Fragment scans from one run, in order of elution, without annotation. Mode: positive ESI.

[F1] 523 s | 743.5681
strong (>30%): 261.2198 319.2612
medium (5-30%): 117.0910 127.1500 233.1792 262.2234 377.2977 378.3025 493.3786 740.5229

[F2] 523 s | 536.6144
strong (>30%): 536.6106
medium (5-30%): 111.0758 173.8676 228.1241 282.2778 284.3300 307.8058 403.2998 533.4916 534.5641

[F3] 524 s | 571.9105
strong (>30%): 115.1119 117.0926 173.1547 214.1583
medium (5-30%): 81.0322 243.1774 270.2270 286.0740 487.3400 568.6304

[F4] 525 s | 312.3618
strong (>30%): 312.3596
medium (5-30%): 293.2199 310.1447 310.3509
weak (<5%): 197.2225

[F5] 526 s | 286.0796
strong (>30%): 228.1243
medium (5-30%): 183.1705 193.1587 202.8623 226.1035 229.1231 257.2464 284.3281
weak (<5%): 235.7970

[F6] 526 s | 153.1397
strong (>30%): 153.1377
medium (5-30%): 135.0555

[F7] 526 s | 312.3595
strong (>30%): 197.2255 228.1235 245.1334 245.2225 272.0873 290.8810 294.0319 294.2770
medium (5-30%): 254.1742

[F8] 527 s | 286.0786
strong (>30%): 228.1198 257.2447
medium (5-30%): 82.9431 189.1183 196.1323 229.1212

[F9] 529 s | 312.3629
strong (>30%): 312.3592
medium (5-30%): 228.1185 256.1172 293.2532 294.2413

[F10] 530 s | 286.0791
strong (>30%): 228.1190 284.3310
medium (5-30%): 129.0892 186.1180 197.0794 212.1645 229.1190 269.0710 286.0764
weak (<5%): 284.2952

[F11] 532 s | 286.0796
strong (>30%): 228.1260
medium (5-30%): 125.9783 131.0081 182.1554 228.1001 245.8817 262.8904 268.0972 284.2720 284.3322

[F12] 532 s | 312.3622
strong (>30%): 312.3598
medium (5-30%): 125.1320 250.1063 284.0621 310.3205
weak (<5%): 258.8126

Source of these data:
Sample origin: Homo sapiens
Acquired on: maXis
Study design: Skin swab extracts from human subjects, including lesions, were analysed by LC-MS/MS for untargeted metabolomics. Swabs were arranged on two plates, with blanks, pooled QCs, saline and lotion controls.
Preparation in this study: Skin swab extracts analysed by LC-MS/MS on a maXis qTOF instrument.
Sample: material: skin swab extract
Data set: skin swabs
MassIVE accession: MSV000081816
